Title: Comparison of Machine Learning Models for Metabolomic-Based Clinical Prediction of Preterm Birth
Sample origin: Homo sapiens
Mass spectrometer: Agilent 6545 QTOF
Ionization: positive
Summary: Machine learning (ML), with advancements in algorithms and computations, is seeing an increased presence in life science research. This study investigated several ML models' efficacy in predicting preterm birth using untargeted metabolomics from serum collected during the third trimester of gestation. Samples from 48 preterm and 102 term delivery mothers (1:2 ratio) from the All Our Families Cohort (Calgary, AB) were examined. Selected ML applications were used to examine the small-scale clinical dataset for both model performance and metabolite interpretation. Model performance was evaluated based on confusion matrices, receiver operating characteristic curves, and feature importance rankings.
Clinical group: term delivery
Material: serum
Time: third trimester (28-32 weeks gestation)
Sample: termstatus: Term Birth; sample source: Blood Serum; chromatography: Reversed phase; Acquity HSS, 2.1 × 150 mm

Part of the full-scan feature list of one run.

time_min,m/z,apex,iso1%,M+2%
4.91,809.472,1.0e3,85,-
4.91,483.288,2.0e3,26,-
4.91,182.088,1.4e3,-,-
4.91,342.247,9.7e2,-,-
4.92,268.151,1.2e3,-,-
4.92,638.885,1.1e3,78,-
4.93,217.154,1.9e3,-,-
4.93,383.195,1.2e3,-,-
4.93,486.189,8.1e2,45,-
4.93,199.094,2.3e3,-,-
4.93,899.533,1.7e3,70,-
4.93,572.861,1.0e3,-,-
4.94,705.412,2.5e3,40,-
4.94,340.177,2.3e3,29,-
4.94,517.327,1.0e3,36,-
4.94,657.372,1.2e3,43,-
4.94,948.549,8.0e2,-,-
4.94,238.143,7.8e2,-,-
4.95,345.187,1.3e3,-,-
4.95,178.086,1.1e3,-,-
4.95,762.447,8.3e2,-,-
4.95,123.091,8.0e2,-,-
4.95,650.380,1.8e3,-,-
4.95,865.005,8.1e2,115,-
4.95,140.094,7.8e2,-,-
4.96,435.218,1.8e3,-,-
4.96,169.086,1.1e3,-,-
4.96,920.538,1.0e3,-,-
4.96,627.893,1.0e3,-,-
4.96,109.064,1.2e3,-,-
4.96,279.181,1.1e3,-,-
4.97,566.330,9.5e2,42,-
4.97,802.479,9.4e2,-,-
4.98,460.309,1.6e3,-,-
4.98,761.947,1.0e3,-,-
4.98,742.302,8.7e2,-,-
4.98,636.371,1.2e3,-,-
4.98,263.124,1.0e3,-,-
4.98,921.040,9.0e2,-,-
4.99,761.448,2.4e3,-,-
4.99,649.877,1.9e3,-,-
4.99,165.088,1.0e3,-,-
4.99,712.418,8.5e2,-,-
5.00,179.063,3.6e3,13,-
5.00,705.912,1.8e3,-,-
5.00,814.482,1.1e3,-,-
5.00,694.417,7.9e2,-,-
5.01,271.114,6.0e3,10,-
5.01,207.098,3.1e3,15,-
5.01,175.073,1.8e3,-,-
5.01,213.110,8.9e2,-,-
5.01,221.114,3.2e3,14,-
5.01,231.122,1.4e3,-,-
5.02,583.332,1.5e3,-,-
5.02,691.413,1.2e3,-,-
5.02,372.224,1.5e3,-,-
5.02,204.104,1.4e3,-,-
5.03,816.480,2.5e3,84,-
5.03,760.945,2.2e3,-,-
5.03,873.015,1.2e3,75,-
5.04,362.189,2.6e3,23,-
5.04,279.119,1.7e3,-,-
5.04,359.712,9.8e2,54,-
5.04,111.080,1.9e3,-,-
5.05,239.089,5.9e3,10,-
5.05,361.182,3.2e3,-,-
5.05,114.091,2.1e3,-,-
5.05,235.093,1.9e3,-,-
5.05,153.090,1.3e3,-,-
5.05,925.549,8.1e2,-,-
5.05,255.120,3.4e3,14,-
5.05,872.013,2.1e3,-,-
5.06,181.083,1.7e3,-,-
5.06,333.142,8.8e2,-,-
5.06,768.454,8.1e2,72,-
5.06,392.232,3.1e3,-,-
5.07,199.094,5.1e3,12,-
5.07,386.273,1.7e3,-,-
5.08,928.048,2.0e3,70,-
5.08,216.099,9.3e2,-,-
5.08,149.552,8.6e2,-,-
5.09,244.107,9.9e2,-,-
5.09,188.070,8.3e2,-,-
5.09,177.088,3.2e3,-,-
5.09,872.515,2.3e3,-,-
5.09,150.089,2.2e3,-,-
5.09,281.173,1.2e3,-,-
5.09,479.244,1.2e3,-,-
5.09,984.083,1.1e3,72,-
5.10,212.059,2.7e3,-,-
5.10,927.548,2.2e3,63,-
5.10,359.166,1.1e3,-,-
5.10,504.336,1.1e3,-,-
5.10,747.438,8.7e2,-,-
5.10,124.557,3.1e3,-,-
5.10,983.080,1.5e3,138,-
5.10,389.213,1.1e3,-,-
5.10,990.587,8.7e2,76,-
5.11,251.184,3.1e3,13,-
5.11,335.137,2.2e3,15,-
5.11,279.083,8.3e2,-,-
5.11,935.054,7.8e2,-,-
5.11,104.044,2.1e3,-,-
5.11,145.070,1.7e3,-,-
5.11,233.114,8.1e2,-,-
5.12,189.088,3.3e3,10,-
5.12,823.485,8.3e2,-,-
5.12,384.203,1.4e3,43,-
5.13,287.145,2.0e3,16,-
5.13,207.062,1.8e3,14,-
5.15,483.292,1.4e3,29,-
5.16,594.360,1.2e3,-,-
5.16,879.520,8.4e2,-,-
5.17,157.133,7.9e2,-,-
5.18,163.549,8.8e2,-,-
5.18,232.985,4.5e3,-,-
5.19,267.994,1.8e3,-,-
5.20,240.120,4.1e3,-,-
5.20,430.299,2.0e3,21,-
5.20,406.214,1.7e3,31,-
5.20,313.125,1.1e3,-,-
5.20,131.085,9.5e2,-,-
5.20,247.093,8.4e2,-,-
5.20,164.104,2.2e3,13,-
5.20,224.126,9.6e2,-,-
5.21,267.155,2.4e3,14,-
5.21,548.362,8.3e2,-,-
5.21,553.318,5.2e3,20,-
5.21,405.208,3.3e3,-,-
5.21,188.083,1.1e3,-,-
5.22,135.044,2.2e3,-,-
5.22,523.270,9.1e2,-,-
5.22,107.512,1.4e3,-,-
5.23,167.106,1.2e3,-,-
5.23,173.080,9.1e2,-,-
5.24,291.111,4.9e3,12,-
5.24,131.107,9.2e2,-,-
5.25,123.057,2.8e3,-,-
5.25,217.106,2.4e3,12,-
5.25,403.192,1.6e3,-,-
5.25,208.130,1.0e3,-,-
5.25,433.239,7.8e2,-,-
5.25,255.120,4.5e3,13,-
5.26,130.123,1.6e3,-,-
5.26,717.758,4.5e3,66,-
5.26,720.766,4.2e3,74,-
5.27,709.775,5.6e3,69,-
5.27,207.158,5.4e3,-,-
5.27,698.784,4.7e3,76,-
5.27,283.114,2.0e3,-,-
5.29,386.240,1.4e3,24,-
5.29,497.308,1.1e3,30,-
5.29,301.119,7.9e2,-,-
5.30,321.130,2.4e3,-,-
5.30,271.151,4.3e3,14,-
5.30,353.119,2.2e3,18,-
5.30,227.089,1.9e3,-,-
5.30,341.109,9.3e2,-,-
5.30,383.202,9.2e2,-,-
5.31,261.109,4.1e3,11,-
5.32,597.343,2.7e3,27,-
5.32,237.109,2.0e3,-,-
5.32,287.124,1.2e3,27,-
5.33,474.325,1.8e3,32,-
5.33,327.140,9.4e2,-,-
5.34,257.135,4.3e3,11,-
5.34,223.093,3.3e3,11,-
5.34,449.234,2.6e3,46,-
5.34,186.148,1.2e3,-,-
5.35,231.023,1.8e3,-,-
5.35,271.078,1.5e3,-,-
5.36,245.114,5.0e3,15,-
5.37,189.095,8.9e2,-,-
5.37,265.104,9.5e2,-,-
5.38,243.119,2.3e3,-,-
5.38,719.443,9.6e2,-,-
5.38,209.048,8.5e2,-,-
5.39,447.218,1.5e3,20,-
5.39,332.179,1.2e3,30,-
5.39,215.065,1.8e3,-,-
5.40,225.109,3.0e3,12,-
5.40,641.370,1.3e3,36,-
5.42,197.116,2.7e3,13,-
5.42,213.575,1.8e3,28,-
5.42,305.135,8.0e2,-,-
5.43,111.080,5.1e3,-,-
5.43,619.750,4.9e3,69,-
5.43,197.078,3.5e3,7,-
5.43,193.062,2.0e3,26,-
5.43,347.168,2.0e3,18,-
5.43,331.171,1.4e3,-,-
5.43,391.133,1.1e3,-,-
5.43,135.116,8.9e2,-,-
5.43,213.045,8.0e2,-,-
5.43,630.740,2.4e3,65,-
5.43,127.538,8.5e2,-,-
5.44,518.351,1.4e3,27,-
5.44,219.060,1.2e3,-,-
5.44,194.086,1.1e3,-,-
5.45,107.070,1.3e3,-,-
